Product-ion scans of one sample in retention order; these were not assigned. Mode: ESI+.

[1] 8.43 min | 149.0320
121.0258 100

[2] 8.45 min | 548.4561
173.1520 23 | 174.1534 14 | 231.1918 13 | 233.1723 11 | 269.7191 14 | 272.1941 15 | 298.7380 16 | 327.7539 16 | 330.2360 12 | 347.2816 14 | 379.3520 13 | 413.2609 11 | 415.2745 11 | 539.9131 100 | 540.4159 75 | 540.9140 38 | 542.3945 32 | 542.9017 20

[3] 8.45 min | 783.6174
115.0781 3 | 198.1219 4 | 221.0766 4 | 230.2209 3 | 289.0518 4 | 301.1345 4 | 313.1408 3 | 315.2199 3 | 393.2971 100 | 394.3016 33 | 395.2986 5 | 401.2830 3 | 413.2662 36 | 414.2658 4 | 499.9680 4 | 679.4810 3 | 781.1039 5 | 781.5229 3

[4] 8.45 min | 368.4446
129.0543 66 | 147.0693 26 | 267.2741 23 | 302.2153 24 | 343.1107 27 | 366.1415 100

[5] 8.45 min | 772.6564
117.0916 14 | 123.1157 14 | 133.0891 25 | 134.0932 14 | 161.1179 14 | 177.1114 15 | 184.0719 23 | 309.1953 20 | 309.2722 16 | 341.3425 21 | 379.9641 16 | 381.1126 18 | 414.2663 14 | 487.3172 14 | 515.1202 15 | 755.5889 100 | 756.5917 26 | 757.5905 26

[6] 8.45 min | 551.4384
173.1536 60 | 214.1573 14 | 231.1955 26 | 269.7205 17 | 295.2320 20 | 298.7413 15 | 347.2781 15 | 413.2681 17 | 535.4587 14 | 539.9103 59 | 540.4138 80 | 540.9145 36 | 542.3936 55 | 542.8903 43 | 543.3984 22 | 548.4257 100 | 548.9281 97 | 549.4266 45

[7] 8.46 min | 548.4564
115.1114 20 | 117.0893 8 | 173.1528 36 | 174.1529 10 | 175.1343 12 | 231.1943 18 | 269.7198 13 | 295.2281 12 | 298.7389 12 | 301.2210 8 | 327.7607 12 | 328.2614 8 | 539.9124 100 | 540.4163 78 | 540.9141 34 | 542.3917 23 | 542.8918 18 | 543.3928 9

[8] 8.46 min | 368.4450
239.7753 19 | 253.2497 19 | 303.1149 20 | 365.1357 29 | 366.1369 100

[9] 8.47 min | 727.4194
133.0845 20 | 147.0980 13 | 166.1279 12 | 167.0876 14 | 171.1419 13 | 221.1344 15 | 236.1777 12 | 253.1927 11 | 337.1049 100 | 338.1080 22 | 383.2423 12 | 385.3742 13 | 413.2621 13 | 474.2270 12 | 711.5661 54 | 712.5677 26 | 713.5686 19 | 722.9950 13

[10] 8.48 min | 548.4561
115.1110 14 | 117.0905 8 | 173.1541 27 | 175.1321 6 | 231.1925 14 | 233.1765 9 | 241.1978 7 | 243.1752 8 | 269.7184 11 | 272.2000 7 | 299.2396 7 | 356.7786 6 | 539.9128 100 | 540.4156 62 | 540.9171 19 | 541.4237 7 | 542.3911 24 | 542.8925 10

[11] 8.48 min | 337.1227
177.1283 44 | 272.8824 46 | 299.2949 42 | 334.1405 49 | 335.1313 100

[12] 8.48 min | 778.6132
97.0614 43 | 123.1114 41 | 166.0843 41 | 225.1154 43 | 231.1865 50 | 325.1274 41 | 365.1357 54 | 387.1716 43 | 393.3102 46 | 494.3607 41 | 601.4006 41 | 651.4240 41 | 659.9257 46 | 757.6185 43 | 772.5874 65 | 774.6215 78 | 775.6238 100 | 776.6544 76

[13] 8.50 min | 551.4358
115.1120 47 | 173.1538 55 | 214.1545 15 | 231.1941 21 | 233.1756 16 | 243.1767 24 | 289.2378 24 | 539.9108 84 | 540.4143 69 | 540.9152 43 | 541.4153 18 | 542.3878 51 | 542.8874 58 | 543.3955 16 | 548.4258 87 | 548.9278 100 | 549.4291 51 | 549.9290 27

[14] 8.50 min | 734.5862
109.1028 31 | 141.1172 32 | 157.1178 26 | 175.1360 31 | 181.0524 28 | 235.1428 28 | 241.1933 33 | 251.0710 27 | 309.1324 26 | 436.2397 27 | 438.2601 27 | 461.2713 28 | 620.7930 26 | 703.8298 26 | 713.5687 32 | 730.5807 86 | 731.4634 48 | 731.5974 100

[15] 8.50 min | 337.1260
145.0482 85 | 263.2653 73 | 293.1392 96 | 315.1669 100 | 321.3155 65 | 322.3223 81 | 335.1294 62 | 335.1840 77

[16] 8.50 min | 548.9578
115.1120 19 | 117.0895 13 | 173.1534 30 | 174.1555 9 | 175.1315 8 | 214.1523 6 | 231.1943 13 | 233.1748 6 | 269.7210 13 | 298.7385 14 | 327.7621 9 | 539.9124 100 | 540.4154 56 | 540.9175 24 | 541.4208 9 | 542.3893 18 | 542.8937 31 | 543.3899 13

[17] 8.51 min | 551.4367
115.1126 33 | 117.0917 22 | 173.1529 58 | 231.1957 18 | 243.1770 21 | 272.1951 18 | 289.2330 14 | 539.9145 71 | 540.4152 74 | 540.9153 23 | 541.4218 16 | 542.3911 34 | 542.8906 50 | 543.3926 23 | 548.4261 79 | 548.9275 100 | 549.4314 43 | 549.9235 16

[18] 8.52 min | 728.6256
105.0664 17 | 109.1007 19 | 127.1476 20 | 131.0692 20 | 133.0870 19 | 179.1372 18 | 215.1835 18 | 243.1486 18 | 270.7108 23 | 337.1031 100 | 384.2346 18 | 413.2733 23 | 427.3452 19 | 690.9927 23 | 711.5624 88 | 712.5627 20 | 713.5557 19 | 726.5647 20

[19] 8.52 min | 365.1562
121.0770 69 | 129.9743 74 | 133.0844 57 | 158.9624 57 | 236.0919 54 | 243.0998 100 | 253.0406 54 | 275.2801 63

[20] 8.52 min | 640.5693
133.0853 13 | 177.1101 8 | 221.1340 9 | 227.1251 8 | 227.2048 8 | 283.1735 11 | 301.2241 6 | 341.3380 7 | 356.7892 7 | 371.2247 24 | 372.2510 6 | 385.2258 8 | 385.3677 10 | 405.7999 7 | 623.5094 100 | 624.5119 40 | 625.5103 6 | 637.4532 7

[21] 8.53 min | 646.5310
133.0861 25 | 134.0887 33 | 148.0859 24 | 174.1457 27 | 227.2019 51 | 233.1808 30 | 245.1473 24 | 255.2319 28 | 256.2339 31 | 308.2105 28 | 336.7732 24 | 337.1055 100 | 550.3816 27 | 571.8845 25 | 625.5163 43 | 642.5396 24 | 643.4752 33 | 644.5886 24

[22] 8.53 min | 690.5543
118.0943 57 | 123.1158 43 | 125.0002 43 | 200.1702 50 | 201.1615 46 | 221.1892 48 | 227.1297 54 | 229.1273 43 | 251.1878 43 | 255.2309 52 | 353.2235 48 | 365.1525 43 | 519.4570 46 | 645.9300 43 | 659.4866 43 | 686.5700 100 | 688.4653 70 | 688.5770 72

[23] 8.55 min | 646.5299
101.0623 52 | 227.2034 61 | 228.1383 61 | 234.8749 55 | 255.2309 75 | 302.7135 59 | 308.1791 59 | 311.2862 50 | 337.0995 50 | 401.3431 50 | 504.3479 48 | 506.3323 52 | 509.3583 52 | 626.5157 52 | 634.6360 55 | 639.3478 52 | 643.5560 100 | 644.4674 66

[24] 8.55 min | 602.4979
111.1161 44 | 133.1075 48 | 177.1124 42 | 187.1299 42 | 226.9627 44 | 227.1974 100 | 233.0776 42 | 255.2319 65 | 269.7046 44 | 276.1487 40 | 294.2059 40 | 323.2553 40 | 329.2054 42 | 365.1421 42 | 411.3633 60 | 571.4281 42 | 582.4918 50 | 600.4522 88

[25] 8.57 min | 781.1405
115.1107 92 | 173.1534 41 | 175.1304 49 | 179.1049 36 | 186.1276 38 | 231.1933 74 | 255.1510 36 | 255.2326 39 | 279.0835 38 | 283.2606 49 | 337.1061 100 | 349.2550 44 | 622.5333 38 | 696.9008 43 | 772.0753 38 | 777.5231 46 | 778.5311 48 | 779.6211 41

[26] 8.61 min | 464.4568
117.0723 5 | 127.0804 5 | 133.0863 18 | 142.1109 5 | 149.0235 8 | 158.9649 5 | 177.1145 8 | 195.1235 33 | 198.2254 5 | 251.0522 5 | 341.3405 7 | 367.3344 6 | 427.2773 5 | 439.2722 5 | 445.3676 7 | 447.4045 100 | 448.4051 25 | 449.3974 7

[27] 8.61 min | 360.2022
105.0345 32 | 106.0346 6 | 107.9657 7 | 122.8885 5 | 163.0749 100 | 164.0781 11 | 295.2638 5 | 357.3303 5

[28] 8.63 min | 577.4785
109.1028 9 | 115.1125 19 | 173.1542 31 | 175.1337 20 | 231.1960 10 | 233.1731 16 | 235.1784 10 | 262.2599 9 | 269.7129 10 | 273.1994 9 | 347.2754 17 | 429.2874 14 | 557.9161 10 | 568.9339 64 | 569.4368 100 | 569.9368 20 | 570.4474 14 | 571.4048 21

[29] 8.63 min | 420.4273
127.1476 8 | 133.0846 22 | 151.0964 85 | 152.0988 18 | 176.1663 9 | 183.1182 7 | 183.2074 7 | 195.1305 8 | 205.1939 8 | 213.1643 7 | 215.1836 7 | 253.2918 7 | 298.2297 7 | 341.3394 7 | 377.3161 8 | 389.2357 7 | 403.3777 100 | 404.3771 15

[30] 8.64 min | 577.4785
115.1117 17 | 117.0918 10 | 173.1524 38 | 174.1589 6 | 231.1959 11 | 233.1715 16 | 243.1768 7 | 269.7183 10 | 289.2368 8 | 298.7395 11 | 301.2204 7 | 405.3143 6 | 568.9347 100 | 569.4348 54 | 569.9384 33 | 570.4321 8 | 571.4127 19 | 571.9095 9

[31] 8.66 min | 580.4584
115.1110 19 | 117.0909 6 | 173.1542 23 | 214.1549 9 | 231.1961 9 | 233.1751 12 | 269.7220 9 | 327.7625 7 | 568.9340 28 | 569.4360 58 | 569.9385 15 | 571.4124 18 | 571.9114 19 | 572.4154 9 | 577.4469 64 | 577.9505 100 | 578.4515 57 | 578.9524 14

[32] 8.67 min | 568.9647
115.1120 66 | 117.0905 31 | 173.1530 100 | 231.1949 65 | 232.2025 32 | 233.1734 51 | 243.1745 21 | 268.2112 22 | 269.7199 61 | 270.2176 26 | 298.7442 56 | 327.7610 24 | 328.2617 34 | 347.2753 44 | 356.7874 21 | 405.3204 29 | 463.3702 29 | 481.3844 22

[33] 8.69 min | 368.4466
140.0305 22 | 142.9393 26 | 160.8757 22 | 226.2532 22 | 366.1383 100 | 366.1937 15

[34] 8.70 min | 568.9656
115.1112 36 | 117.0900 38 | 173.1532 100 | 175.1316 21 | 214.1559 32 | 231.1939 54 | 233.1740 20 | 241.2010 18 | 249.2065 22 | 251.1839 16 | 261.2049 17 | 269.7179 36 | 289.2384 18 | 299.2403 17 | 327.7616 17 | 349.2556 17 | 552.5000 33 | 553.4994 16

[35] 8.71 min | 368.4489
144.9333 25 | 171.1206 21 | 175.0361 22 | 365.1230 22 | 366.1394 100

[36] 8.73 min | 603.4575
173.1500 11 | 204.1473 11 | 211.1460 11 | 227.2009 100 | 228.2003 24 | 255.2245 11 | 345.2465 11 | 350.8918 11 | 387.2184 10 | 410.2378 11 | 451.2115 11 | 459.2727 15 | 568.4708 11 | 582.1040 13 | 594.9014 10 | 595.9424 11 | 600.4868 14 | 601.4894 27

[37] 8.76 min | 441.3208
91.0558 55 | 95.0815 63 | 113.0948 55 | 127.1101 53 | 135.0042 50 | 157.1329 61 | 170.1572 61 | 175.0164 92 | 177.0912 58 | 189.0166 50 | 203.1345 55 | 206.1949 58 | 230.0521 50 | 239.1476 50 | 385.2024 53 | 405.3438 100 | 438.5144 79 | 439.5073 58

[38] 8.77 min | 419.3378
127.1487 19 | 129.9926 9 | 149.0222 100 | 150.0287 10 | 153.9443 9 | 160.0950 9 | 167.0304 26 | 197.1242 10 | 212.1352 10 | 217.1616 8 | 247.8933 9 | 257.1402 8 | 293.1723 9 | 337.1052 10 | 377.3200 9 | 399.3778 9 | 417.1938 14 | 419.3428 12

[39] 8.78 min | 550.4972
127.1139 10 | 135.1197 10 | 162.1037 9 | 166.0304 9 | 170.8139 11 | 171.1380 100 | 172.1332 11 | 173.1631 10 | 185.1528 25 | 199.1694 19 | 222.1808 15 | 226.2264 9 | 227.1993 80 | 258.2444 10 | 295.2190 9 | 337.2220 9 | 479.9939 9 | 533.4451 15

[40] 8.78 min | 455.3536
113.1286 7 | 141.1645 7 | 175.0152 100 | 175.1440 8 | 176.0159 6 | 177.1282 9 | 193.0291 6 | 196.1401 7 | 239.1509 5 | 315.1700 6 | 334.8858 8 | 413.1810 5 | 415.2747 8

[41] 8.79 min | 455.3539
100.0719 5 | 105.0726 5 | 107.9666 6 | 116.0870 5 | 125.0669 5 | 141.1114 9 | 142.1157 5 | 144.0849 6 | 175.0154 100 | 176.0181 13 | 177.0118 6 | 193.0242 17 | 241.0638 5 | 315.1562 6 | 315.1832 5 | 389.2399 6 | 429.7821 5 | 453.3607 7

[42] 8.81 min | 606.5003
115.1115 52 | 158.1264 24 | 173.1534 30 | 227.1973 24 | 231.1963 26 | 269.7197 32 | 298.7325 39 | 337.7735 21 | 385.8074 23 | 561.0530 32 | 597.9582 100 | 598.4565 88 | 598.9586 38 | 599.4615 38 | 600.4296 34 | 601.4469 30 | 603.4205 28 | 603.9204 44

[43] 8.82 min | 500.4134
139.0700 6 | 141.1621 5 | 157.0158 7 | 161.0927 5 | 175.0147 100 | 195.0306 6 | 209.1602 7 | 233.1351 5 | 234.9174 6 | 277.9189 5 | 315.1721 22 | 316.1762 6 | 415.1936 5 | 455.1688 5 | 455.3289 25 | 456.3320 6 | 457.3384 5 | 497.3444 6

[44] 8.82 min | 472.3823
175.0160 100 | 176.0133 14 | 189.0932 8 | 193.0280 14 | 227.2022 7 | 277.1474 12 | 278.1477 9 | 288.2751 10 | 301.8043 7 | 304.9555 7 | 315.1718 22 | 331.2610 7 | 386.8860 7 | 428.2583 7 | 453.3509 7 | 455.3238 22 | 458.3668 7 | 470.2045 8

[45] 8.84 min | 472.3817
121.0147 7 | 149.0624 6 | 175.0155 100 | 176.0176 17 | 176.0688 8 | 193.0249 13 | 227.2010 6 | 275.8117 6 | 277.1462 20 | 298.2951 10 | 315.1717 44 | 316.1805 34 | 344.8071 7 | 441.3751 7 | 453.3468 6 | 455.3325 5 | 470.8558 6

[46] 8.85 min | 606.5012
101.0932 7 | 115.1116 20 | 117.0918 15 | 173.1529 33 | 175.1357 8 | 231.1950 16 | 233.1749 10 | 243.1754 7 | 269.7228 7 | 272.1909 7 | 298.7417 7 | 356.7786 10 | 597.9543 100 | 598.4560 68 | 598.9551 34 | 599.4579 12 | 600.4349 23 | 600.9368 19

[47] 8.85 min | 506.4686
109.1008 7 | 115.0739 6 | 118.9752 7 | 125.0914 6 | 146.1038 6 | 169.1576 6 | 171.1380 100 | 215.1623 7 | 227.2017 34 | 228.2074 9 | 251.2005 6 | 257.2628 7 | 365.1346 7 | 388.1620 7 | 462.3613 7 | 467.8065 7 | 486.2474 8 | 489.4082 11

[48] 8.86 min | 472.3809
107.9617 6 | 125.0580 8 | 141.1646 7 | 142.1679 6 | 157.1629 7 | 171.1364 7 | 175.0155 100 | 176.0222 10 | 183.1318 6 | 189.0915 10 | 193.0275 6 | 216.7966 6 | 285.1344 7 | 310.9741 7 | 315.1712 35 | 316.1736 6 | 455.3344 18 | 469.3774 8

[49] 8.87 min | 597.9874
115.1111 53 | 117.0904 13 | 141.1139 24 | 173.1531 100 | 175.1322 17 | 214.1566 24 | 231.1968 37 | 233.1747 16 | 241.2020 15 | 243.1757 15 | 269.7206 59 | 270.2203 14 | 272.1986 24 | 289.2373 19 | 291.2181 16 | 298.7388 34 | 327.7593 18 | 330.2367 17

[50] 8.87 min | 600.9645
115.1114 18 | 173.1545 46 | 174.1588 16 | 231.1961 32 | 233.1729 26 | 243.1772 44 | 261.7067 12 | 269.7191 24 | 272.1966 16 | 298.7377 21 | 301.2124 15 | 347.2799 21 | 365.2903 16 | 441.2960 12 | 597.9566 36 | 598.4558 100 | 598.9587 24 | 599.4510 17

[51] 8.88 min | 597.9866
115.1114 53 | 117.0906 26 | 141.1129 33 | 173.1538 100 | 175.1311 15 | 231.1966 49 | 233.1752 31 | 243.1786 23 | 250.1990 19 | 261.2123 14 | 269.7193 39 | 270.2214 16 | 272.1959 19 | 290.2390 14 | 298.7403 36 | 299.2432 16 | 327.7613 19 | 463.3586 16

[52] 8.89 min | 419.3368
107.9638 8 | 121.0292 9 | 127.1477 19 | 128.1490 6 | 138.1035 8 | 149.0232 100 | 150.0277 21 | 157.1205 8 | 167.0319 20 | 192.9484 8 | 195.1257 7 | 259.2392 7 | 294.1787 7 | 384.7774 9 | 417.3310 18

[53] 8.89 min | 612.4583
115.1127 5 | 173.1538 7 | 185.1349 6 | 214.1547 8 | 231.1968 6 | 272.1943 4 | 301.2173 5 | 311.2197 4 | 369.2592 5 | 371.2427 5 | 600.4319 9 | 600.9367 9 | 601.4352 5 | 608.9484 61 | 609.4482 100 | 609.9504 58 | 610.4481 27 | 610.9522 8

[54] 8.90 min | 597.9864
115.1118 82 | 117.0897 38 | 141.1127 38 | 173.1536 100 | 174.1550 22 | 175.1319 31 | 231.1937 58 | 233.1745 68 | 241.1986 29 | 243.1767 30 | 269.7185 78 | 270.2218 33 | 272.1945 23 | 298.7399 63 | 299.2452 30 | 327.7597 36 | 330.2397 23 | 356.7849 31

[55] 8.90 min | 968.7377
159.1205 7 | 163.1534 6 | 173.1265 6 | 227.1364 6 | 227.2004 100 | 228.2066 10 | 229.2121 10 | 261.1711 5 | 309.2685 5 | 311.2932 8 | 364.1881 5 | 773.4726 5 | 872.6381 7 | 911.2185 6 | 922.0049 5 | 928.7241 6 | 963.1857 7 | 965.1340 6

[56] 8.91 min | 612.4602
115.1125 5 | 173.1546 12 | 174.1555 4 | 185.1382 4 | 214.1572 5 | 231.1933 4 | 243.1764 5 | 251.1815 4 | 272.1951 7 | 544.3857 5 | 600.4244 7 | 600.9360 10 | 601.4313 8 | 608.9457 79 | 609.4476 100 | 609.9504 58 | 610.4520 27 | 610.9474 8

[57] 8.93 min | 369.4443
120.1012 78 | 129.9903 85 | 135.0019 93 | 215.0962 82 | 225.1422 100 | 233.2232 70 | 285.8464 74 | 308.8775 74 | 317.1787 74 | 359.1744 89 | 367.1437 56 | 367.3745 70

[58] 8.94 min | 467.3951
125.0802 25 | 140.0824 31 | 147.1148 30 | 149.0227 31 | 171.1405 23 | 175.0120 65 | 175.0388 23 | 202.8456 26 | 215.1808 23 | 239.1415 23 | 265.2758 23 | 269.8645 27 | 296.8821 25 | 339.9402 27 | 365.1410 25 | 421.3549 32 | 449.3890 46 | 465.3708 100

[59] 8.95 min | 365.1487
105.0319 83 | 145.0986 79 | 168.2048 96 | 172.9905 79 | 208.2154 100 | 243.0955 58 | 263.0591 92 | 363.1492 79

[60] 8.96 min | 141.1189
98.0718 18 | 98.9587 17 | 101.9474 18 | 112.0850 100 | 115.9626 17 | 119.9770 18 | 128.9644 15

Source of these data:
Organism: Homo sapiens
Acquired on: maXis
Sample: material: skin swab
Project: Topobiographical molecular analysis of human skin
